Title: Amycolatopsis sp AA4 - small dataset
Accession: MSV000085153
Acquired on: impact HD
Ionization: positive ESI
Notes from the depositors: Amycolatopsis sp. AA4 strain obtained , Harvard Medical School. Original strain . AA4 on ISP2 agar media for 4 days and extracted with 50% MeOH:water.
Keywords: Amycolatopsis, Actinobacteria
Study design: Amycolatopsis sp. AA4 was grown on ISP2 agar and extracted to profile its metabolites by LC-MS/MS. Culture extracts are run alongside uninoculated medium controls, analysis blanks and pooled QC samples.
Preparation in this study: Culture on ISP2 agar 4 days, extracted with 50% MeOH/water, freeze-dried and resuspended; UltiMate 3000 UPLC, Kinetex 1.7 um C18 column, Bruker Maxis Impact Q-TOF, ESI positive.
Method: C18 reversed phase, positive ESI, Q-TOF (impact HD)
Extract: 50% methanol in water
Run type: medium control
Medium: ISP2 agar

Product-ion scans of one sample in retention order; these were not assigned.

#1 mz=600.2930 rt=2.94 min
70.0329 235
86.0664 431
129.0771 432
130.0395 286
193.0630 355
214.0650 211
256.1286 486
272.1214 300
284.1255 506
341.1497 287
533.2341 752
534.2366 205
554.2667 999
555.2680 334

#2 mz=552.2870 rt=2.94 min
120.0548 442
129.0774 237
183.1294 140
187.0886 216
204.1163 246
215.0849 318
235.0925 155
262.1046 265
319.1503 579
377.1378 186
476.2079 145
511.2841 132
529.2953 999
530.2969 300

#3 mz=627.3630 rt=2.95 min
86.0659 482
120.0545 344
129.0772 519
143.0936 365
171.0924 299
203.0851 248
211.1269 293
228.1190 671
229.1375 561
313.2108 412
624.0353 999
624.3056 330
625.3123 294
627.3607 685

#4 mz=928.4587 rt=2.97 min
256.1297 69
283.1277 452
284.1275 230
341.1513 67
368.2209 221
396.2172 256
397.2191 61
493.2726 88
533.2332 807
534.2363 221
646.3196 65
679.3587 64
823.4127 61
928.4593 999

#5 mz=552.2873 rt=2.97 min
72.0485 141
86.0670 173
120.0549 422
129.0770 278
183.1298 151
187.0883 249
204.1156 197
215.0855 296
235.0918 197
262.1047 262
319.1508 454
326.1623 236
529.2952 999
530.2971 243

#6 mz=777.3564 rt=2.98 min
133.0362 185
220.0781 321
229.1366 157
284.1252 169
346.1263 118
364.1338 149
428.1877 127
647.2790 999
648.2776 460
680.3060 140
760.3580 172
774.3804 146
775.3653 187
775.3973 200

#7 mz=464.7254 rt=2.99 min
70.0324 211
84.0497 338
86.0672 433
110.0448 346
120.0547 243
129.0772 999
130.0403 269
136.0510 231
156.0549 195
159.0693 427
166.0645 169
229.1403 213
263.1247 230
283.1267 298

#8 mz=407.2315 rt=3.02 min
84.0505 37
86.0666 154
100.0838 44
120.0548 53
128.0819 999
129.0830 104
164.0852 58
174.0924 58
212.1111 56
230.1221 180
241.1761 38
245.1707 59
287.1841 177
323.1855 81

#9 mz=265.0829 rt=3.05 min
84.0510 61
110.0444 52
167.0400 130
185.0508 105
205.0595 40
206.0657 999
207.0712 349
208.0777 54
219.0742 289
220.0800 37
235.0709 91
247.0716 450
248.0757 94
265.0833 869

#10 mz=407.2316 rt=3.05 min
70.0321 80
84.0502 84
86.0665 268
110.0442 125
120.0544 119
128.0824 999
129.0793 247
136.0528 79
164.0854 77
174.0915 84
230.1213 178
245.1703 82
287.1833 212
323.1859 103

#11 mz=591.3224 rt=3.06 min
70.0326 182
84.0498 185
86.0663 375
110.0446 189
120.0543 200
128.0809 224
129.0773 576
136.0510 179
201.1045 187
203.0841 999
229.1380 302
241.1753 136
248.1339 215
263.1252 216

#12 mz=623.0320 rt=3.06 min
120.0543 61
129.0772 135
331.9428 83
351.9495 73
393.9620 159
413.9727 96
415.9659 119
455.9836 170
457.9778 67
475.9912 216
477.9846 338
540.0034 811
558.0146 272
623.0312 999

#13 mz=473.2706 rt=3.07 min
70.0329 291
84.0507 171
86.0662 355
110.0446 186
120.0550 325
126.0293 160
129.0770 547
136.0510 151
183.1293 473
211.1266 218
229.1380 170
263.1252 999
360.1834 775
361.1870 205

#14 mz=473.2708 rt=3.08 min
70.0330 351
84.0508 275
86.0668 484
110.0444 235
120.0549 286
126.0295 127
129.0779 479
136.0522 244
183.1299 375
211.1273 250
229.1382 153
263.1249 999
264.1283 138
360.1828 693

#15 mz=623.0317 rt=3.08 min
86.0663 61
120.0548 54
129.0770 126
331.9442 80
393.9626 159
413.9742 88
415.9676 109
455.9837 142
475.9896 173
477.9852 286
540.0045 834
541.0084 89
558.0153 264
623.0319 999

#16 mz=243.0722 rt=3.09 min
84.0510 49
103.0268 47
130.0398 86
145.0526 178
157.0435 69
170.0504 286
172.0663 999
173.0689 67
198.0474 840
199.0517 70
200.0625 114
216.0593 450
217.0620 52
243.0718 479

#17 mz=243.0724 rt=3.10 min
70.0333 93
84.0504 188
103.0271 105
110.0440 90
130.0406 81
145.0525 248
170.0500 292
172.0658 999
173.0690 112
198.0478 952
199.0508 104
200.0623 133
216.0597 450
243.0708 474

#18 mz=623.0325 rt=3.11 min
120.0558 66
129.0774 110
229.1384 57
331.9443 90
393.9626 159
413.9700 87
415.9634 90
455.9809 135
475.9892 184
477.9854 323
540.0044 768
541.0065 75
558.0146 250
623.0315 999

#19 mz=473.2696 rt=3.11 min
70.0330 336
84.0504 445
86.0666 860
110.0436 490
120.0542 553
129.0778 999
136.0523 279
159.0688 199
183.1305 316
217.1152 199
229.1387 464
263.1244 986
360.1811 423
361.1845 170

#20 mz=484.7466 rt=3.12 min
70.0324 130
86.0665 236
110.0423 109
120.0540 129
129.0765 330
188.0515 162
205.0795 218
213.0701 92
229.1381 98
255.0946 96
272.1212 275
302.1385 999
303.1410 190
440.2194 146

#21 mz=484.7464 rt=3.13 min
70.0327 194
84.0509 173
86.0667 252
129.0776 435
136.0516 137
159.0687 116
188.0515 149
205.0783 167
227.0965 132
255.0946 134
272.1218 390
302.1376 999
303.1411 243
440.2203 156

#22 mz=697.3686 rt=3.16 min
129.0766 70
141.0783 77
169.0761 270
283.1269 999
284.1298 169
302.1381 493
303.1405 89
351.1924 63
368.2208 328
369.2227 60
379.1920 57
396.2166 318
397.2207 79
697.3659 177

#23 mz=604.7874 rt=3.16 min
70.0333 110
86.0658 88
120.0553 43
129.0778 137
188.0519 45
201.1047 43
205.0799 86
229.1373 75
245.0950 46
263.1248 92
302.1378 999
303.1412 266
415.2253 76
512.2083 143

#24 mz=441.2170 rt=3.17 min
70.0335 244
84.0502 240
86.0666 331
110.0443 238
120.0543 774
128.0826 118
129.0780 530
130.0630 98
134.0716 200
136.0501 169
144.0567 135
162.0699 999
163.0732 125
321.1705 167

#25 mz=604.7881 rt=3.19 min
70.0333 193
86.0665 265
110.0441 193
120.0549 308
129.0775 717
136.0516 178
183.1292 181
203.0805 149
213.1085 163
229.1380 227
230.0971 143
263.1259 351
302.1381 999
303.1412 160

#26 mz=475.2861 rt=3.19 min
70.0332 194
84.0513 116
86.0672 170
120.0550 233
129.0770 343
130.0406 98
136.0502 85
217.1180 86
229.1359 228
230.1364 82
245.1128 103
263.1247 999
264.1278 96
326.1974 165

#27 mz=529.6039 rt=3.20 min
70.0324 309
84.0505 182
86.0675 366
110.0436 276
120.0551 435
129.0770 999
136.0524 273
159.0688 241
201.1039 164
203.0845 582
227.0844 162
229.1384 261
263.1270 264
302.1384 218

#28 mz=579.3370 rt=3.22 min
70.0327 151
72.0486 150
84.0507 228
86.0665 308
120.0552 264
129.0772 999
130.0792 179
136.0511 191
143.0946 467
173.0721 454
215.1207 151
229.1380 340
263.1240 259
311.1569 162

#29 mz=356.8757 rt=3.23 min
70.0331 182
84.0142 191
84.0507 278
86.0671 347
110.0442 280
120.0555 299
129.0772 999
136.0509 262
153.0807 128
159.0652 122
183.1297 136
186.1055 307
204.1154 122
315.1549 125

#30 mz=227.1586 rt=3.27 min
72.0128 76
86.0667 699
98.0678 148
110.0439 59
113.0074 83
114.0640 195
154.1362 672
155.1369 68
182.0643 999
182.1356 111
183.0678 209
199.1611 122
225.1222 405
227.1583 116
